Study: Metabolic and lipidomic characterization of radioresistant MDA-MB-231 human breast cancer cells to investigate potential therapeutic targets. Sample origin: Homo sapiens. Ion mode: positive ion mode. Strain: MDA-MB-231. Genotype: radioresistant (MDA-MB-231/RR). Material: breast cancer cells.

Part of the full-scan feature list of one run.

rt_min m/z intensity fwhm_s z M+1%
0.77 1006.9 2.1e4 1 - -
0.77 790.9 2.1e4 2 - -
0.77 598.9 1.8e4 2 - -
0.77 562.7 3.1e4 3 - -
0.77 613.3 2.7e4 4 - -
0.77 1014.7 2.7e4 1 - -
0.77 1168.4 2.5e4 9 - -
0.77 640.8 2.4e4 13 - -
0.77 612.9 3.3e4 6 - -
0.77 834.5 2.8e4 28 - -
0.77 734.6 2.8e4 9 - -
0.77 824.8 2.6e4 6 - -
0.77 812.9 2.3e4 9 - -
0.77 565.4 2.3e4 5 - -
0.77 671.3 1.9e4 8 - -
0.77 841.6 1.9e4 2 - -
0.77 894.4 1.7e4 5 - -
0.77 1038.0 2.5e4 3 - -
0.77 596.9 2.3e4 10 - -
0.77 823.3 2.3e4 3 - -
0.77 642.8 1.9e4 4 - -
0.77 841.2 1.8e4 1 - -
0.77 707.4 1.7e4 4 - -
0.77 629.2 1.7e4 1 - -
0.78 759.8 3.5e4 1 - -
0.78 1169.3 3.0e4 5 - -
0.78 1037.5 2.5e4 3 - -
0.78 796.0 2.4e4 5 - -
0.78 1037.6 2.1e4 2 - -
0.78 987.0 2.1e4 1 - -
0.78 484.7 2.0e4 2 - -
0.78 1127.9 2.0e4 1 - -
0.78 1070.7 1.9e4 4 1 88
0.78 1031.8 1.9e4 1 - -
0.78 616.3 1.8e4 0 - -
0.78 1058.0 1.7e4 2 - -
0.78 814.7 3.5e4 6 - -
0.78 831.6 3.2e4 6 - -
0.78 833.6 3.2e4 8 - -
0.78 763.0 2.5e4 4 - -
0.78 794.6 2.4e4 4 - -
0.78 742.4 2.2e4 1 - -
0.78 687.3 2.2e4 2 - -
0.78 1033.9 2.1e4 8 - -
0.78 625.8 2.1e4 7 - -
0.78 616.8 2.1e4 7 - -
0.78 1007.3 2.1e4 3 - -
0.78 959.6 2.0e4 2 - -
0.78 615.1 2.7e4 5 - -
0.78 579.9 2.7e4 3 1 59
0.78 809.4 2.3e4 4 - -
0.78 795.2 2.3e4 4 - -
0.78 1086.6 2.3e4 4 - -
0.78 1040.3 2.0e4 4 - -
0.78 829.6 1.9e4 2 - -
0.78 843.2 1.9e4 3 - -
0.78 680.5 1.8e4 1 - -
0.78 509.0 1.7e4 1 - -
0.78 628.2 1.7e4 5 - -
0.78 832.4 3.2e4 1 1 81
0.78 1036.0 3.1e4 3 - -
0.78 986.6 2.5e4 2 - -
0.78 748.0 2.4e4 12 - -
0.78 639.2 2.2e4 2 - -
0.78 522.4 2.1e4 9 - -
0.78 703.9 2.1e4 1 - -
0.78 1033.4 2.0e4 1 - -
0.78 897.2 2.0e4 3 - -
0.78 1042.4 1.9e4 3 - -
0.78 826.5 1.9e4 3 - -
0.78 984.3 1.7e4 1 - -
0.78 692.9 1.7e4 4 - -
0.78 1015.0 2.4e4 6 - -
0.78 778.2 2.2e4 3 - -
0.78 766.5 2.2e4 3 - -
0.78 580.3 1.9e4 3 - -
0.78 731.4 1.8e4 2 - -
0.78 735.6 1.8e4 1 - -
0.79 775.9 3.2e4 10 1 74
0.79 1039.0 2.1e4 3 - -
0.79 984.7 1.9e4 2 - -
0.79 592.8 3.5e4 11 - -
0.79 822.7 2.9e4 13 - -
0.79 1043.5 2.4e4 5 1 81
0.79 1040.6 2.1e4 2 - -
0.79 798.1 2.0e4 2 - -
0.79 777.5 1.9e4 1 - -
0.79 831.2 1.8e4 2 - -
0.79 644.7 1.8e4 3 - -
0.79 641.2 2.7e4 3 - -
0.79 746.9 2.2e4 1 - -
0.79 484.2 2.1e4 1 - -
0.79 812.5 1.8e4 2 - -
0.79 680.9 1.7e4 1 - -
0.79 597.3 1.7e4 1 - -
0.79 1035.1 3.1e4 3 1 102
0.79 685.0 2.6e4 6 - -
0.79 825.7 2.4e4 3 - -
0.79 1169.4 2.3e4 4 - -
0.79 944.1 2.1e4 6 - -
